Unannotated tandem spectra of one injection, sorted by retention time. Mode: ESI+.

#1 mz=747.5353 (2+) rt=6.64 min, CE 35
mz = 133.086 134.089 173.456 173.465 177.112 184.073 221.139 342.345 426.986 731.543 749.042 749.525 898.837 1169.856
relative abundance = 100 23 23 33 34 13 19 11 10 15 19 18 10 11

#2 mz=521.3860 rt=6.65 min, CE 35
mz = 89.060 98.113 133.086 181.050 199.062 267.228 320.296 342.269 433.334
relative abundance = 74 28 100 67 27 35 30 31 41

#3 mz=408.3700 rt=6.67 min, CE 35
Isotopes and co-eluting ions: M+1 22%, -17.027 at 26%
mz = 65.002 76.875 80.948 89.060 133.086 195.123 229.099 242.220
relative abundance = 37 32 66 66 40 100 35 45

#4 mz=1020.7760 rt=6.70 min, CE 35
mz = 100.005 104.113 120.061 143.092 149.151 284.076 373.067 647.436 1020.772
relative abundance = 21 27 30 32 30 35 40 42 100

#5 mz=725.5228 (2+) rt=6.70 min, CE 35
mz = 131.070 133.086 173.455 173.465 177.112 199.125 221.139 265.166 341.342 542.491 666.486 717.511 725.526 1169.853
relative abundance = 9 100 18 31 52 13 37 9 17 12 9 10 13 9

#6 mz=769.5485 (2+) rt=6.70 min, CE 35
mz = 133.086 147.360 173.461 177.112 199.126 221.139 251.665 341.343 353.218 385.369 761.034 769.547 1048.645 1124.826
relative abundance = 100 13 32 53 21 31 10 15 11 11 12 19 10 11

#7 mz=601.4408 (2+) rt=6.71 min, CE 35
mz = 133.086 134.089 173.457 173.467 177.112 182.826 221.138 258.510 290.046 325.238 409.579 416.259 417.261 552.283
relative abundance = 45 10 100 26 22 9 13 8 8 9 9 9 11 9

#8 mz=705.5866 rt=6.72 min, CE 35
mz = 86.097 89.060 125.001 133.087 184.075 185.078 705.595
relative abundance = 9 3 7 2 100 5 4

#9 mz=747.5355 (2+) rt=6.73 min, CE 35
mz = 133.086 147.343 147.353 147.363 147.372 173.458 177.112 199.125 221.139 234.678 385.370 730.539 1169.857 1248.307
relative abundance = 100 10 18 23 11 51 42 21 27 9 10 11 10 9

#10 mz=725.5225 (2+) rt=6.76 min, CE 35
mz = 133.086 155.099 173.460 177.112 199.125 221.139 341.342 353.218 385.369 542.492 717.512 811.494 1169.848 1212.873
relative abundance = 100 11 86 69 17 42 21 12 14 10 12 11 12 20

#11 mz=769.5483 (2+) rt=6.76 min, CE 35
mz = 133.086 173.459 177.112 202.697 221.139 341.342 353.218 385.370 761.032 761.533 769.551 1004.623 1168.843 1212.881
relative abundance = 100 92 48 9 24 24 10 12 12 15 21 16 11 10

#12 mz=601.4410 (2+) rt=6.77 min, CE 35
mz = 131.071 133.086 134.089 147.334 147.342 147.354 147.363 147.373 173.461 177.112 221.139 417.260 593.932 847.371
relative abundance = 12 100 19 9 10 12 19 11 55 43 22 14 13 10

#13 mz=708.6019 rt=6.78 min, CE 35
mz = 86.097 125.001 184.075 185.078 186.079 227.202 327.081 383.145 439.208 495.271 551.334 607.397 663.460 708.607
relative abundance = 12 7 100 42 32 6 11 21 29 60 32 30 49 8

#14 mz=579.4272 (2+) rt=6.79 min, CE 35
mz = 117.091 133.086 147.347 147.357 147.367 173.458 177.112 186.146 221.139 526.875 550.104 550.347 594.551 679.408
relative abundance = 17 100 16 40 28 89 53 17 26 15 15 15 16 16

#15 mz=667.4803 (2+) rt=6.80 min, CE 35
mz = 124.081 133.086 170.252 173.454 173.464 177.112 199.125 221.139 266.216 313.309 380.590 767.468 886.487 1180.738
relative abundance = 9 86 9 35 100 49 17 18 9 10 9 13 9 10

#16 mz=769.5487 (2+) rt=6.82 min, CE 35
mz = 131.070 133.086 173.458 173.467 177.112 221.139 341.342 385.370 397.245 761.533 769.548 916.568 1212.877 1256.901
relative abundance = 9 90 100 16 45 22 24 9 9 17 23 9 11 8

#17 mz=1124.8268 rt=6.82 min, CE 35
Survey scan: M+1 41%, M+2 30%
mz = 119.971 120.020 122.001 125.068 133.086 140.110 151.076 188.026 257.954 284.829 531.498 670.169 732.561 803.640
relative abundance = 32 41 31 33 100 35 47 43 50 49 54 47 56 52

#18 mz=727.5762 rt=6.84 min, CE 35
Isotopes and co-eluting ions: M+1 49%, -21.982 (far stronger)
mz = 86.097 89.060 146.983 504.518 522.530 544.511 668.506 727.579
relative abundance = 13 2 28 2 10 56 89 100

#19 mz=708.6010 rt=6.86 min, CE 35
mz = 86.096 125.000 184.074 185.077 186.078 227.201 327.078 383.142 439.204 495.267 551.329 607.392 663.454 708.603
relative abundance = 11 7 98 36 29 11 18 35 59 100 39 54 85 6

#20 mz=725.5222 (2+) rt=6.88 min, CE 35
mz = 133.086 146.982 173.456 173.465 177.113 497.041 544.507 561.495 668.500 682.182 727.573 765.760 867.198 1064.940
relative abundance = 41 7 56 59 19 6 57 6 73 6 100 7 6 8

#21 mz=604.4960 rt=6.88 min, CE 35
mz = 89.060 105.001 121.066 133.086 148.155 153.927 162.986 177.127 262.253 278.997 287.992 294.690 323.342 559.439
relative abundance = 41 67 51 55 41 40 38 61 62 42 45 43 58 100

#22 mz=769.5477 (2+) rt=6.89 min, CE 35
mz = 133.086 173.459 175.096 177.112 199.125 207.639 221.139 341.341 761.036 761.539 769.549 1048.636 1168.851 1301.934
relative abundance = 100 46 9 51 15 10 24 14 12 13 26 10 12 13

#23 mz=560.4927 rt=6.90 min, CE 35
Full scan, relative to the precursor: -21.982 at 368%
mz = 82.067 89.060 247.937 263.224 468.156 483.410 560.493
relative abundance = 4 4 3 3 3 4 100

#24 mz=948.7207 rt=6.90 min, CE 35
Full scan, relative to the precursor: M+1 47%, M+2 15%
mz = 113.972 115.891 119.855 133.086 135.970 144.935 177.112 210.783 415.471 438.979 525.863 535.369 591.145 932.696
relative abundance = 26 27 34 100 26 31 39 34 40 40 37 42 39 88

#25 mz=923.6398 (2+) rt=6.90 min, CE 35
mz = 173.455 173.465 177.113 186.354 207.034 256.852 410.288 478.820 531.722 614.888 816.758 898.912 1214.688 1623.745
relative abundance = 66 100 10 10 10 11 11 10 12 11 13 13 11 12

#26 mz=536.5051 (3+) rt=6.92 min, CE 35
mz = 167.056 173.458 250.254 262.253 264.269 280.264 299.062 344.978 415.039 488.484 500.484 503.110 518.495
relative abundance = 3 4 8 100 3 14 13 3 3 3 7 4 52

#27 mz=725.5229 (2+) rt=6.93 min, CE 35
mz = 133.086 173.454 173.464 177.112 199.126 207.638 214.022 221.138 301.205 385.367 449.358 992.757 1006.623 1203.787
relative abundance = 98 28 100 45 12 10 9 31 9 10 11 12 12 12

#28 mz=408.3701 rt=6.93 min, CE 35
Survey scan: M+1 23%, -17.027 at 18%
mz = 74.917 80.948 83.002 88.022 89.060 98.905 103.039 107.070 133.086 195.123 196.127 223.237 364.314
relative abundance = 30 72 25 30 37 28 31 30 52 100 39 31 35

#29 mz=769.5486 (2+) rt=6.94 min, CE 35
mz = 131.070 133.086 173.460 177.112 184.074 221.139 243.152 341.343 761.534 769.549 916.565 1168.852 1256.917 1301.932
relative abundance = 8 100 62 47 18 31 8 17 11 12 9 13 10 10

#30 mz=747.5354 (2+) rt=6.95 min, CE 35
mz = 133.086 134.089 173.458 173.467 177.112 178.116 184.074 293.150 445.476 521.308 549.337 731.540 847.805 1258.905
relative abundance = 80 15 100 16 44 20 95 11 11 12 12 26 11 13

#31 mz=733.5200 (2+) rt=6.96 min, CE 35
mz = 133.086 134.090 173.455 173.464 177.112 184.074 334.645 337.128 470.560 662.385 726.003 735.021 821.542 1344.607
relative abundance = 43 9 48 100 19 16 9 8 10 9 11 11 10 10

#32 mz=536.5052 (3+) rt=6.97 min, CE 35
mz = 167.056 173.463 250.253 262.253 264.269 280.264 299.062 344.977 359.030 415.038 500.484 503.109 518.494 519.140
relative abundance = 10 7 8 100 17 13 57 7 7 12 9 16 60 7

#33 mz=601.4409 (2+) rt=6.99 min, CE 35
mz = 133.086 134.090 173.457 173.466 177.112 178.116 221.139 224.200 416.258 417.261 585.452 603.411 956.939 1201.567
relative abundance = 100 17 70 29 34 14 15 14 18 22 17 31 14 16

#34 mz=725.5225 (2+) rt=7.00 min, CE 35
mz = 131.070 133.086 173.460 177.112 199.125 221.139 243.152 283.176 341.342 371.231 385.369 725.519 960.594 1212.886
relative abundance = 8 100 70 47 9 19 10 8 14 7 8 9 13 9

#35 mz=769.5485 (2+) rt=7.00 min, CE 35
mz = 131.070 133.086 173.458 173.468 177.112 184.074 221.138 229.652 341.342 385.370 761.538 769.548 916.568 1344.949
relative abundance = 13 100 88 13 50 12 24 10 11 14 15 18 9 11

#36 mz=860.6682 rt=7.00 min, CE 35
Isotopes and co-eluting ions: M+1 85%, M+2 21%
mz = 120.105 125.000 133.086 144.817 155.033 184.073 185.077 208.804 262.254 449.920 700.627
relative abundance = 4 6 5 4 4 100 13 4 5 6 6

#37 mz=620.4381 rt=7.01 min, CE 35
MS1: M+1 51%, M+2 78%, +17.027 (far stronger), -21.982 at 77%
mz = 89.060 121.065 133.086 211.858 227.201 233.191 277.217 292.022 343.856 354.857 491.287 510.950 603.411 620.443
relative abundance = 38 10 33 10 17 21 16 9 10 10 11 11 39 100

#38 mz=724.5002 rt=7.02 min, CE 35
mz = 87.045 89.060 177.113 479.558 559.396 644.458
relative abundance = 100 100 95 61 64 63

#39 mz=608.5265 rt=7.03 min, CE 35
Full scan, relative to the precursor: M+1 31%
mz = 87.044 89.060 117.873 128.924 131.891 133.086 149.097 207.883 210.994 222.186 608.535
relative abundance = 46 100 30 27 27 30 36 31 28 44 58

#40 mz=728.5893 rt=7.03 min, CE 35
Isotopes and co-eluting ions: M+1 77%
mz = 86.097 89.060 125.001 133.087 174.890 184.075 249.806 255.158 268.755 523.938 569.605 603.746 712.572
relative abundance = 11 22 9 12 6 100 6 5 8 5 6 6 12

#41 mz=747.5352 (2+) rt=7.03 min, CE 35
mz = 133.086 134.089 173.455 173.465 177.112 184.074 282.280 325.489 341.342 731.542 740.021 749.039 749.532 1407.896
relative abundance = 100 13 36 53 39 37 25 10 14 13 12 15 12 10

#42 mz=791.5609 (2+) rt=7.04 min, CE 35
mz = 133.086 147.343 147.354 147.364 147.373 173.460 184.074 185.077 237.840 406.152 502.582 793.590 1233.105 1582.191
relative abundance = 6 4 8 10 7 31 100 16 4 4 4 51 4 5

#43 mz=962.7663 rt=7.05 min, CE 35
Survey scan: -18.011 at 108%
mz = 116.958 144.085 148.097 151.833 292.202 303.846 430.878 600.709 614.356 721.220 930.133
relative abundance = 67 69 77 74 98 100 97 98 97 93 97

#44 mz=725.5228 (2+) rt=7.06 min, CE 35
mz = 133.086 134.089 173.463 177.112 199.125 221.137 264.270 309.191 445.270 709.613 718.447 720.400 786.751 1082.812
relative abundance = 78 10 100 38 10 14 14 11 13 9 9 9 9 9

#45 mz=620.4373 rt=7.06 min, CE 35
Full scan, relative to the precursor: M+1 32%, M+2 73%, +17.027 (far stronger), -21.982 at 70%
mz = 87.044 89.060 119.932 121.065 133.086 227.201 233.190 277.216 321.243 366.674 441.057 517.417 603.412 620.442
relative abundance = 12 50 9 17 41 32 14 20 9 8 8 10 34 100

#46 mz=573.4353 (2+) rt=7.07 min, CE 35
mz = 133.086 147.342 147.353 147.363 147.372 173.461 201.854 259.619 271.509 319.614 372.233 393.443 573.436 644.850
relative abundance = 31 24 24 34 15 100 13 15 13 13 13 15 16 14

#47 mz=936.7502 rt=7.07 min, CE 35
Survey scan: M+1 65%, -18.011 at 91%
mz = 95.888 99.072 101.872 133.950 190.235 190.771 203.144 225.032 402.330 413.977 562.093
relative abundance = 52 45 54 65 88 94 75 73 100 98 99

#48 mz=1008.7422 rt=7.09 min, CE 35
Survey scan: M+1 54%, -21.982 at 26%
mz = 119.877 121.077 136.146 136.821 208.185 303.806 309.823 432.472 492.756 528.977 601.513 792.363
relative abundance = 69 51 64 54 88 75 71 84 88 97 100 100

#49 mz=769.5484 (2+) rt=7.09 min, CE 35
mz = 131.070 133.086 173.454 173.463 175.097 177.112 184.074 185.077 221.139 309.191 341.342 355.794 1080.801 1168.843
relative abundance = 5 35 5 28 4 14 100 8 13 4 5 5 4 4

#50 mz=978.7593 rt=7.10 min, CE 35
mz = 113.058 119.086 119.866 125.976 137.175 137.983 142.085 153.826 185.957 374.002 375.309 493.390 561.469 615.499
relative abundance = 59 55 60 51 61 55 63 56 66 89 71 87 72 100

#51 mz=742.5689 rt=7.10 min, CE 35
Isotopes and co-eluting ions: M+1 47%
mz = 86.096 125.000 184.074 311.295 367.337 601.522 742.577
relative abundance = 7 5 100 3 2 9 21

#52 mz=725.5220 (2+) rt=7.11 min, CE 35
mz = 133.086 134.089 173.455 173.465 177.112 221.139 309.191 386.373 445.270 597.314 717.511 961.598 1213.876 1243.697
relative abundance = 100 15 34 58 47 22 11 11 35 11 11 9 12 9

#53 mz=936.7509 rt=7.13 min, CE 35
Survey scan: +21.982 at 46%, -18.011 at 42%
mz = 95.085 105.070 109.101 127.844 142.963 154.899 181.014 182.125 208.182 296.789 356.249 363.179 365.044 439.539
relative abundance = 75 100 88 67 72 73 77 71 89 86 86 96 86 89

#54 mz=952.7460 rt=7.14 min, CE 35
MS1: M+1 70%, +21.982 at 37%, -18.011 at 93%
mz = 101.953 104.983 133.897 151.859 163.190 195.038 276.806 392.135 568.462
relative abundance = 45 49 59 77 85 100 86 85 96

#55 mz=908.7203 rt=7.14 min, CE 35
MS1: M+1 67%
mz = 93.070 105.070 121.101 133.086 158.068 172.796 173.164 197.982 209.830 212.024 327.251 597.773 640.630 816.900
relative abundance = 35 47 43 100 47 44 47 57 54 68 59 65 86 61

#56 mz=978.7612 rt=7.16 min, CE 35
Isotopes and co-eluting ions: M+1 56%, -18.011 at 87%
mz = 97.119 107.085 109.101 122.040 136.113 140.928 141.821 220.198 293.212 359.807 493.390 889.087
relative abundance = 40 69 90 56 62 63 70 100 89 91 91 95

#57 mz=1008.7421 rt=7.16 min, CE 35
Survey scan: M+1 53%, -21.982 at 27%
mz = 133.086 153.187 177.112 194.239 211.973 224.867 291.279 306.898 314.798 348.011 428.296 465.524 702.473
relative abundance = 81 69 97 72 81 80 84 93 79 83 99 83 100

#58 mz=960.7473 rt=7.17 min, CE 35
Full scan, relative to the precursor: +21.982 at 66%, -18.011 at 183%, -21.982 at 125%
mz = 105.070 133.102 149.813 195.061 213.129 245.910 252.150 261.835 419.827 499.739 540.000 622.529 793.927 960.746
relative abundance = 73 68 65 76 83 73 83 76 83 100 96 84 91 93

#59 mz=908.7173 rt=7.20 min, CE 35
mz = 95.086 109.107 133.086 135.117 198.905 253.937 293.210 346.088 358.423
relative abundance = 75 61 67 64 85 76 100 81 78

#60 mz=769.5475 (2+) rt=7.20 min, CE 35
mz = 133.086 147.350 147.360 147.379 173.456 173.466 177.112 184.074 185.077 199.125 221.138 341.342 385.370 1004.624
relative abundance = 46 6 11 6 16 10 25 100 15 7 14 10 7 6

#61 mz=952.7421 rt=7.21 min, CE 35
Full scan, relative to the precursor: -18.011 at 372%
mz = 98.010 109.102 113.939 119.052 132.018 145.110 156.944 162.811 284.299 303.723 373.726 848.600 952.730
relative abundance = 31 24 28 28 35 33 35 35 41 38 35 42 100

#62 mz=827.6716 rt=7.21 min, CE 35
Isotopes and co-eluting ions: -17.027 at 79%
mz = 89.060 117.851 121.874 151.876 152.033 184.073 246.169 255.872 332.163 351.833 458.781 549.318
relative abundance = 3 4 4 5 5 100 5 6 6 6 6 8

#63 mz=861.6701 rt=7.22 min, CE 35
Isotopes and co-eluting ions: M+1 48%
mz = 125.000 133.086 184.074 861.671
relative abundance = 8 2 100 4

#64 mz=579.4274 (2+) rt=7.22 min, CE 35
mz = 133.086 153.102 165.091 173.461 264.269 278.533 282.279 301.214 303.230 426.318 518.495 581.366 581.564 1126.338
relative abundance = 7 28 100 96 7 6 13 30 17 6 10 36 12 7

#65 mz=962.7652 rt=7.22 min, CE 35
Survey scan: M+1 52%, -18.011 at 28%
mz = 109.101 121.101 135.117 212.031 254.970 261.222 277.216 293.210 302.744 349.238 639.005 875.553 900.080 959.948
relative abundance = 89 88 63 62 65 95 100 75 72 71 90 81 79 75

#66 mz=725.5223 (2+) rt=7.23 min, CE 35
mz = 133.086 173.459 177.112 199.125 199.627 221.138 325.458 325.628 341.344 397.243 494.228 717.511 853.452 1357.794
relative abundance = 92 100 30 10 9 25 10 9 10 11 9 12 9 10

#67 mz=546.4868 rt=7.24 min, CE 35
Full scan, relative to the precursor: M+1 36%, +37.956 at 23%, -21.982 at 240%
mz = 546.365 546.382 546.409 546.486 546.586
relative abundance = 1 1 1 100 1

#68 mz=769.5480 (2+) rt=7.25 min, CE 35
mz = 131.070 133.086 173.454 173.464 177.112 184.074 221.139 309.191 341.343 385.369 960.594 1004.621 1151.821 1344.954
relative abundance = 12 100 29 61 51 87 33 18 22 13 11 12 10 10

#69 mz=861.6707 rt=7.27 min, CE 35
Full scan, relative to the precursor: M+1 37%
mz = 125.000 133.086 177.112 184.074 345.208 347.820 447.309 586.453 861.671
relative abundance = 7 7 2 100 2 2 3 3 11

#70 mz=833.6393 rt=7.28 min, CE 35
mz = 89.060 133.086 150.830 175.981 184.074 193.773 299.061 355.070 429.089 576.735 591.685 592.973 597.820 833.645
relative abundance = 83 75 31 33 51 31 34 50 39 44 45 42 38 100

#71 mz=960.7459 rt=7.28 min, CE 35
mz = 110.027 139.911 168.837 306.001 473.990 537.063 615.400 738.331 743.902 842.723 852.367
relative abundance = 58 59 64 76 88 81 100 88 89 81 86

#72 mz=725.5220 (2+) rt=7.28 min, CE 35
mz = 133.086 134.089 173.455 173.464 177.112 199.125 221.138 229.651 385.369 464.957 489.365 548.059 717.005 725.520
relative abundance = 100 9 27 57 52 11 37 9 16 10 9 10 11 18

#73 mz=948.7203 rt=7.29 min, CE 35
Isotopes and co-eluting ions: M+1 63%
mz = 106.938 133.086 177.112 221.139 228.983 342.346 358.204 372.461 438.496 449.962 517.711 932.694
relative abundance = 19 100 40 36 36 42 30 29 35 32 31 77

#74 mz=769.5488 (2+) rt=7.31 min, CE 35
mz = 133.086 173.458 177.112 184.074 199.125 221.139 265.165 341.342 385.369 397.246 761.032 761.536 769.548 1124.823
relative abundance = 100 39 52 44 11 30 12 17 16 14 12 13 16 10

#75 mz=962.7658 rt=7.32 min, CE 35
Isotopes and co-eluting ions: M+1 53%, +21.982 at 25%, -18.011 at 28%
mz = 109.101 109.871 111.847 113.124 115.964 147.889 180.956 212.758 223.892 293.211 354.789 371.694 765.738
relative abundance = 87 47 49 56 52 64 68 89 75 100 86 67 89

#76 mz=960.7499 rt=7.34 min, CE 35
mz = 99.913 120.116 121.101 151.115 206.988 325.350 331.996 343.956 442.902 756.552
relative abundance = 30 35 52 41 49 49 47 48 49 100

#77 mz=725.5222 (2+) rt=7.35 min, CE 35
mz = 133.086 134.089 147.536 173.457 173.466 177.112 180.357 221.139 253.254 327.631 355.009 413.839 622.907 779.819
relative abundance = 79 26 13 100 42 50 14 40 14 15 18 14 17 16

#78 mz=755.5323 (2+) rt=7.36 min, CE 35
mz = 133.086 146.982 147.352 147.361 147.381 173.457 173.466 177.112 221.138 369.353 441.241 551.505 573.487 697.480
relative abundance = 33 80 7 15 7 26 7 16 7 25 12 68 78 100

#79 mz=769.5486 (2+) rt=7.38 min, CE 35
mz = 133.086 147.358 173.457 175.097 177.112 184.073 199.126 221.139 341.343 342.345 353.218 385.368 761.535 769.549
relative abundance = 100 18 31 12 50 53 11 33 16 11 14 13 11 21

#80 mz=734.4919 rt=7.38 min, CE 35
mz = 86.097 125.000 184.074
relative abundance = 6 6 100

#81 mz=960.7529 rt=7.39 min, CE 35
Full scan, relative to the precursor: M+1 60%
mz = 119.896 160.956 161.078 168.188 236.783 293.212 338.310 351.731 435.389 586.792 611.465 747.495 756.553 938.917
relative abundance = 57 55 62 67 66 100 77 83 79 75 87 79 86 93

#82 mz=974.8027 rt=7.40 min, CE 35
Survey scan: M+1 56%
mz = 98.111 109.101 118.016 136.000 266.710 318.909 353.306 599.505 611.465 629.472 702.584 734.897 893.723
relative abundance = 24 33 30 31 44 45 46 76 50 59 45 46 100

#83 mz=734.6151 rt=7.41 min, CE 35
mz = 86.097 125.000 184.074 185.077 186.078
relative abundance = 7 7 100 3 2

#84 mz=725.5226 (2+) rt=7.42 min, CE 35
mz = 131.071 133.086 173.453 173.463 177.112 178.116 221.138 322.029 341.343 342.348 517.189 717.511 718.019 849.903
relative abundance = 12 100 24 93 53 10 22 11 13 10 11 17 11 11

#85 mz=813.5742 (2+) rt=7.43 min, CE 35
mz = 173.459 180.958 184.074 198.968 268.026 472.251 500.282 530.530 531.324 680.470 710.480 756.487 815.559 815.629
relative abundance = 17 5 12 10 2 47 3 3 6 10 10 4 100 3

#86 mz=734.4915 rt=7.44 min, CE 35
mz = 86.096 125.000 184.074 185.077 186.078 495.268 734.495
relative abundance = 6 6 100 8 4 4 3

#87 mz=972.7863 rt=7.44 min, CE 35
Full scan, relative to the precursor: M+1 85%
mz = 106.914 120.026 151.957 227.201 231.139 293.212 299.985 615.497 754.595 875.709 962.669
relative abundance = 39 56 57 100 67 82 70 92 92 79 77

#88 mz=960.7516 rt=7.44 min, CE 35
mz = 127.855 130.086 293.211 373.125 392.031 452.492 534.532 542.935 611.993 631.491
relative abundance = 37 36 100 61 52 52 52 55 57 57

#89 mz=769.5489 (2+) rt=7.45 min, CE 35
mz = 133.086 173.457 173.466 177.112 184.073 199.125 221.139 309.192 341.343 353.218 385.369 710.489 769.554 1256.907
relative abundance = 100 57 23 48 20 12 23 13 25 16 15 22 63 12

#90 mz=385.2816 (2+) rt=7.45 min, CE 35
mz = 173.462 180.957 198.968 218.396 243.638 253.158 264.269 324.326 367.703 376.276 385.283 487.343 568.477 758.655
relative abundance = 100 11 26 7 7 7 19 20 6 43 57 6 8 7

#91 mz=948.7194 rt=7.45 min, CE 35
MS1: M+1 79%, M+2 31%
mz = 103.139 123.961 133.086 177.113 279.795 413.803 637.481 667.459 753.588 861.623 931.701
relative abundance = 12 13 47 20 18 22 38 20 27 100 29

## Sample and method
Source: Homo sapiens
Mass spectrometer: Obitrap ID-X Tribrid
Time: 2-10 days (fresh, pre-placement)
Clinical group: deceased body donor
Material: tibial bone
Method: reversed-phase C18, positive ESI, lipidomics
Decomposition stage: Fresh
Project: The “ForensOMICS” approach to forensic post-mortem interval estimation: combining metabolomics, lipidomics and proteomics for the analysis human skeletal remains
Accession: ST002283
